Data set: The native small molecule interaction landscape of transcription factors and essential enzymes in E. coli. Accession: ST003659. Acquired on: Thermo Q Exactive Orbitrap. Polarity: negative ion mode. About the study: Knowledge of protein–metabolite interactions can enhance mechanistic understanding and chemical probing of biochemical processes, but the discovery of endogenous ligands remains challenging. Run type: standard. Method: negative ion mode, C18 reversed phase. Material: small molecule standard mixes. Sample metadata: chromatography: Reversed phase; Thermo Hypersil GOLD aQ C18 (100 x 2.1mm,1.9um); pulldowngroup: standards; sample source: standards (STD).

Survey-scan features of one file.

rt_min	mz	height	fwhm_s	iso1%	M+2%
6.94	459.244	8.8e4	21	-	-
6.94	243.123	6.9e4	53	-	-
6.94	508.874	6.6e4	8	-	-
6.95	426.908	8.6e4	14	-	-
6.95	720.786	8.2e4	11	-	-
6.95	253.050	8.0e4	36	-	-
6.95	405.212	8.0e4	42	-	-
6.95	395.353	7.8e4	25	-	-
6.95	557.248	7.3e4	8	-	-
6.95	365.264	6.6e4	7	-	-
6.97	360.942	8.4e4	9	-	-
6.97	449.239	8.3e4	28	-	-
6.97	192.948	7.1e4	38	-	-
6.98	399.329	1.0e5	48	-	-
6.98	521.457	9.8e4	13	-	-
6.98	155.070	6.6e4	13	-	-
7.00	591.200	1.1e5	9	-	-
7.00	461.239	9.5e4	54	-	-
7.00	467.230	9.3e4	12	-	-
7.00	443.267	9.3e4	31	-	-
7.00	483.262	7.8e4	37	-	-
7.00	393.267	6.3e4	4	-	-
7.02	613.559	9.9e4	9	-	-
7.02	583.823	8.8e4	9	-	-
7.03	482.304	1.1e5	25	-	-
7.03	443.259	8.4e4	14	-	-
7.05	481.247	8.5e4	30	-	-
7.05	442.265	8.1e4	12	-	-
7.06	481.462	8.4e4	7	-	-
7.06	498.280	7.8e4	34	-	-
7.06	544.894	7.5e4	13	-	-
7.06	560.871	6.5e4	8	-	-
7.08	155.070	7.6e4	37	-	-
7.08	421.208	7.3e4	13	-	-
7.08	467.410	6.7e4	6	-	-
7.09	454.291	7.0e4	9	-	-
7.14	436.899	8.1e4	51	-	-
7.14	605.808	7.4e4	22	-	-
7.16	312.904	7.4e4	7	-	-
7.16	537.290	7.2e4	19	-	-
7.16	283.139	5.7e4	7	-	-
7.17	290.950	9.6e4	19	-	-
7.19	540.889	8.3e4	11	-	-
7.19	562.847	6.0e4	8	-	-
7.20	550.867	1.0e5	136	-	-
7.20	394.912	7.1e4	11	-	-
7.22	565.519	8.4e4	7	-	-
7.22	421.208	6.3e4	8	-	-
7.23	521.261	8.4e4	18	-	-
7.23	448.885	6.8e4	13	-	-
7.25	456.281	9.4e4	32	-	-
7.25	424.885	8.0e4	15	-	-
7.25	331.176	7.8e4	20	-	-
7.27	635.818	9.5e4	13	-	-
7.27	350.922	8.5e4	54	-	-
7.27	346.002	7.6e4	18	-	-
7.27	376.878	7.0e4	15	-	-
7.28	509.494	8.2e4	6	-	-
7.30	463.308	8.9e4	34	-	-
7.30	493.462	7.4e4	8	-	-
7.30	512.295	7.4e4	15	-	-
7.30	449.312	7.0e4	7	-	-
7.30	375.202	6.6e4	19	-	-
7.31	523.276	7.8e4	11	-	-
7.31	547.271	6.9e4	10	-	-
7.31	442.861	6.7e4	9	-	-
7.33	298.942	7.2e4	14	-	-
7.34	192.948	7.9e4	19	-	-
7.34	432.890	7.3e4	17	-	-
7.34	489.270	7.3e4	22	-	-
7.36	563.504	6.9e4	10	-	-
7.38	454.861	8.7e4	23	-	-
7.38	442.895	7.2e4	23	-	-
7.39	421.298	1.0e5	37	-	-
7.41	499.286	8.4e4	34	-	-
7.41	481.247	8.3e4	16	-	-
7.41	477.323	8.3e4	29	-	-
7.41	583.823	7.1e4	8	-	-
7.42	505.265	9.0e4	57	-	-
7.42	243.123	8.7e4	7	-	-
7.42	600.813	8.5e4	33	-	-
7.45	347.171	8.7e4	40	-	-
7.45	445.244	7.2e4	20	-	-
7.47	449.239	9.1e4	39	-	-
7.47	269.212	7.8e4	9	-	-
7.47	263.943	6.6e4	7	-	-
7.48	408.907	7.3e4	10	-	-
7.48	436.921	6.8e4	9	-	-
7.50	160.981	9.5e4	8	-	-
7.50	551.306	9.1e4	50	-	-
7.50	422.283	8.3e4	14	-	-
7.50	389.938	8.0e4	9	-	-
7.50	336.922	7.0e4	10	-	-
7.52	468.858	7.6e4	13	-	-
7.52	315.144	7.6e4	19	-	-
7.53	408.873	8.1e4	7	-	-
7.53	516.860	7.5e4	7	-	-
7.53	523.330	7.5e4	12	-	-
7.53	175.016	6.5e4	12	-	-
7.55	836.454	9.6e4	24	-	-
7.56	635.561	1.1e5	17	-	-
7.56	605.808	9.0e4	9	-	-
7.56	261.942	8.1e4	10	-	-
7.56	294.946	7.0e4	5	-	-
7.58	292.949	9.1e4	25	-	-
7.58	562.848	6.9e4	9	-	-
7.59	364.938	8.4e4	35	-	-
7.59	732.818	7.8e4	7	-	-
7.59	330.927	7.4e4	8	-	-
7.59	512.296	7.2e4	8	-	-
7.61	278.933	1.0e5	112	-	-
7.61	769.563	8.3e4	16	-	-
7.61	522.497	7.9e4	4	-	-
7.61	523.276	7.4e4	12	-	-
7.63	411.347	9.0e4	40	-	-
7.63	468.858	8.2e4	9	-	-
7.63	266.932	7.9e4	23	-	-
7.64	442.895	8.1e4	9	-	-
7.64	808.765	7.1e4	11	-	-
7.66	652.813	8.7e4	20	-	-
7.67	436.899	8.3e4	11	-	-
7.69	394.912	1.1e5	42	-	-
7.69	866.610	9.4e4	9	-	-
7.69	441.288	8.0e4	5	-	-
7.72	217.005	8.2e4	10	-	-
7.72	522.836	8.0e4	9	-	-
7.74	347.171	9.7e4	46	-	-
7.74	395.389	8.7e4	21	-	-
7.74	350.923	8.5e4	36	-	-
7.75	623.561	8.4e4	7	-	-
7.77	341.196	9.6e4	95	-	-
7.78	541.289	9.6e4	16	-	-
7.78	271.118	8.4e4	46	-	-
7.78	508.874	8.3e4	7	-	-
7.81	299.259	9.3e4	7	-	-
7.81	419.192	8.5e4	59	-	-
7.83	442.895	1.1e5	16	-	-
7.83	619.566	1.0e5	8	-	-
7.83	264.935	8.8e4	7	-	-
7.83	576.827	8.7e4	9	-	-
7.83	444.943	8.6e4	26	-	-
7.83	624.796	7.7e4	5	-	-
7.85	421.910	1.0e5	122	-	-
7.86	572.848	1.1e5	151	-	-
7.86	754.571	1.1e5	40	-	-
7.86	605.808	9.8e4	12	-	-
7.86	439.379	7.1e4	9	-	-
7.88	449.239	9.4e4	5	-	-
7.88	461.239	7.8e4	14	-	-
7.89	606.858	9.4e4	33	-	-
7.89	408.873	9.3e4	18	-	-
7.89	410.408	9.3e4	8	-	-
7.89	913.618	8.3e4	8	-	-
7.89	718.837	7.9e4	9	-	-
7.89	331.176	7.4e4	23	-	-
7.89	652.815	7.0e4	5	-	-
7.91	808.767	1.0e5	10	-	-
7.91	560.848	8.7e4	11	-	-
7.91	586.881	7.4e4	7	-	-
7.92	360.978	8.1e4	11	-	-
7.92	790.632	8.1e4	16	-	-
7.97	668.789	1.0e5	59	-	-
7.97	834.762	9.4e4	9	-	-
7.97	375.923	8.3e4	17	-	-
7.97	677.608	7.7e4	10	-	-
7.99	522.835	8.5e4	7	-	-
7.99	567.881	8.3e4	7	-	-
7.99	355.339	7.0e4	15	-	-
8.00	762.774	9.8e4	25	-	-
8.02	866.610	9.8e4	16	-	-
8.02	612.831	9.2e4	23	-	-
8.02	405.213	9.1e4	49	-	-
8.02	515.148	8.6e4	18	-	-
8.02	662.833	8.3e4	7	-	-
8.05	600.812	9.8e4	14	-	-
8.05	257.139	8.7e4	9	-	-
8.05	516.895	8.0e4	10	-	-
8.07	269.212	9.1e4	12	-	-
8.10	563.539	1.1e5	20	-	-
8.11	465.430	9.4e4	13	-	-
8.11	778.541	9.4e4	8	-	-
8.11	882.754	8.5e4	5	-	-
8.11	381.373	8.4e4	8	-	-
8.13	796.785	8.1e4	6	-	-
8.14	157.122	8.1e4	13	-	-
8.16	637.816	9.5e4	19	-	-
8.16	682.803	8.4e4	6	-	-
8.17	456.857	1.1e5	33	-	-
8.17	155.070	9.5e4	34	-	-
8.17	202.989	9.1e4	7	-	-
8.17	322.977	8.6e4	7	-	-
8.19	439.378	7.7e4	7	-	-
8.20	408.873	8.7e4	8	-	-
8.22	377.921	1.0e5	24	-	-
8.22	292.949	9.5e4	34	-	-
8.22	228.963	8.8e4	11	-	-
8.22	261.990	8.4e4	8	-	-
8.22	350.922	7.8e4	9	-	-
8.24	620.891	9.4e4	11	-	-
8.24	263.943	8.2e4	16	-	-
8.27	882.754	1.1e5	9	-	-
8.27	608.822	1.0e5	13	-	-
8.27	459.326	9.6e4	18	-	-
8.27	792.788	9.4e4	8	-	-
8.27	624.797	9.1e4	7	-	-
8.27	505.878	8.9e4	31	-	-
8.28	276.961	9.1e4	22	-	-
8.28	367.357	8.6e4	7	-	-
8.30	726.796	9.3e4	12	-	-
8.31	503.862	1.0e5	5	-	-
8.31	733.594	8.3e4	8	-	-
8.31	421.910	7.8e4	12	-	-
8.33	605.808	1.1e5	43	-	-
8.33	461.239	8.5e4	13	-	-
8.34	360.978	1.0e5	19	-	-
8.34	220.965	9.8e4	6	-	-
8.34	444.943	8.7e4	17	-	-
8.36	442.945	1.0e5	11	-	-
8.36	437.435	9.3e4	6	-	-
8.36	157.122	8.7e4	15	-	-
8.38	554.864	1.1e5	56	-	-
8.38	637.817	9.7e4	19	-	-
8.41	606.857	9.9e4	14	-	-
8.42	449.239	9.6e4	31	-	-
8.44	591.830	9.9e4	20	-	-
8.44	405.213	8.4e4	5	-	-
8.45	460.919	1.1e5	46	-	-
8.45	229.025	1.1e5	17	-	-
8.47	576.807	8.0e4	8	-	-
8.48	364.938	9.2e4	7	-	-
8.50	820.785	1.1e5	9	-	-
8.50	688.828	1.0e5	20	-	-
8.50	576.826	1.0e5	18	-	-
8.50	375.923	9.4e4	8	-	-
8.51	792.789	9.5e4	12	-	-
8.51	516.895	9.2e4	6	-	-
8.53	228.963	9.9e4	22	-	-
8.53	658.816	9.5e4	9	-	-
8.53	782.805	8.8e4	5	-	-
8.55	606.858	9.7e4	6	-	-
8.55	446.869	9.6e4	16	-	-
8.55	459.326	8.9e4	7	-	-
8.58	550.865	1.0e5	8	-	-
8.58	328.964	9.8e4	16	-	-
8.58	679.810	9.2e4	9	-	-
8.58	432.909	8.5e4	9	-	-
8.59	405.212	8.3e4	7	-	-
8.61	686.601	1.0e5	6	-	-
8.61	302.952	9.7e4	6	-	-
8.64	459.924	9.1e4	14	-	-
8.65	782.806	9.4e4	11	-	-
8.67	354.896	1.0e5	10	-	-
8.67	470.872	1.0e5	30	-	-
8.70	266.890	9.8e4	21	-	-
8.70	530.877	9.1e4	18	-	-
8.71	551.904	1.0e5	32	-	-
8.71	449.239	8.0e4	10	-	-
8.73	619.840	1.1e5	9	-	-
8.73	600.861	9.4e4	6	-	-
8.75	243.035	1.0e5	19	-	-
8.75	537.872	9.7e4	15	-	-
8.76	688.827	9.9e4	25	-	-
8.79	432.909	8.7e4	7	-	-
8.81	341.195	1.1e5	22	-	-
8.81	263.943	9.5e4	9	-	-
8.82	572.903	1.1e5	10	-	-
8.82	171.138	8.6e4	12	-	-
8.84	380.965	9.4e4	6	-	-
8.85	442.945	1.0e5	18	-	-
8.87	456.858	1.0e5	7	-	-
8.90	792.787	1.1e5	18	-	-
8.90	686.601	1.0e5	13	-	-
8.90	208.960	1.0e5	7	-	-
8.90	682.859	1.0e5	17	-	-
8.90	377.921	9.0e4	23	-	-
8.95	298.156	1.1e5	168	-	-
8.95	273.134	9.8e4	9	-	-
8.95	266.932	9.0e4	8	-	-
8.95	446.855	8.7e4	6	-	-
8.96	489.882	1.0e5	7	-	-
8.96	329.287	1.0e5	6	-	-
8.96	422.870	9.3e4	6	-	-
8.98	380.965	9.0e4	6	-	-
9.01	261.990	9.6e4	6	-	-
9.04	292.949	8.7e4	7	-	-
9.08	350.972	8.3e4	7	-	-
9.10	489.269	8.5e4	6	-	-
9.11	686.601	8.4e4	7	-	-
9.13	381.337	1.1e5	24	-	-
9.13	234.971	9.1e4	11	-	-
9.15	446.869	1.1e5	18	-	-
9.15	782.806	9.7e4	20	-	-
9.15	767.775	9.5e4	10	-	-
9.15	424.843	9.2e4	9	-	-
9.16	635.872	1.1e5	16	-	-
9.16	560.848	1.0e5	19	-	-
9.16	755.543	9.7e4	8	-	-
9.16	658.817	9.7e4	5	-	-
9.16	175.016	9.2e4	4	-	-
9.18	164.969	1.0e5	10	-	-
9.19	476.956	8.9e4	7	-	-
9.22	326.936	1.1e5	8	-	-
9.22	621.840	9.7e4	20	-	-
9.24	818.784	1.1e5	18	-	-
9.24	391.901	1.0e5	28	-	-
9.24	694.839	9.9e4	9	-	-
9.25	325.939	1.0e5	8	-	-
9.25	223.976	1.0e5	6	-	-
9.25	273.134	1.0e5	12	-	-
9.27	591.830	1.1e5	24	-	-
9.27	829.542	1.0e5	9	-	-
9.27	213.185	9.8e4	17	-	-
9.30	456.857	1.0e5	12	-	-
9.30	262.981	9.6e4	6	-	-
9.33	444.943	1.1e5	9	-	-
9.34	583.823	9.2e4	6	-	-
9.34	217.005	9.2e4	14	-	-
9.36	220.928	8.1e4	11	-	-
9.39	328.965	1.0e5	7	-	-
9.42	767.774	1.0e5	12	-	-
9.42	446.869	9.7e4	6	-	-
9.45	670.847	1.1e5	9	-	-
9.45	702.858	9.3e4	7	-	-
9.47	538.847	1.0e5	18	-	-
9.47	266.890	9.1e4	5	-	-
9.48	234.971	1.1e5	13	-	-
9.48	273.134	9.9e4	11	-	-
9.50	164.968	1.1e5	39	-	-
9.50	840.776	1.1e5	13	-	-
9.50	686.600	1.0e5	23	-	-
9.50	269.248	9.8e4	14	-	-
9.50	476.956	9.4e4	6	-	-
9.51	832.576	9.9e4	10	-	-
9.51	159.030	9.1e4	18	-	-
9.53	538.885	9.5e4	6	-	-
9.53	325.940	8.7e4	6	-	-
9.54	386.938	1.0e5	6	-	-
9.59	593.159	1.1e5	21	-	-
9.61	158.924	1.0e5	26	-	-
9.61	174.894	9.9e4	26	-	-
9.62	377.921	9.7e4	11	-	-
9.65	399.240	1.0e5	15	-	-
9.65	575.852	9.3e4	11	-	-
9.67	446.869	1.1e5	21	-	-
9.67	706.810	1.0e5	5	-	-
9.68	576.826	9.9e4	14	-	-
9.70	749.798	1.0e5	15	-	-
9.71	515.148	1.0e5	12	-	-
9.71	459.924	9.8e4	7	-	-
9.71	754.571	9.3e4	7	-	-
9.73	438.848	9.9e4	6	-	-
9.74	938.723	9.2e4	6	-	-
9.76	600.832	1.0e5	7	-	-
9.76	733.592	8.6e4	6	-	-
9.79	339.290	9.5e4	8	-	-
9.80	262.981	1.1e5	14	-	-
9.80	450.915	9.0e4	6	-	-
9.82	544.857	8.7e4	5	-	-
9.85	408.872	1.1e5	9	-	-
9.85	591.830	1.0e5	9	-	-
9.88	377.921	9.6e4	9	-	-
9.90	506.852	1.1e5	9	-	-
9.90	289.086	9.4e4	5	-	-
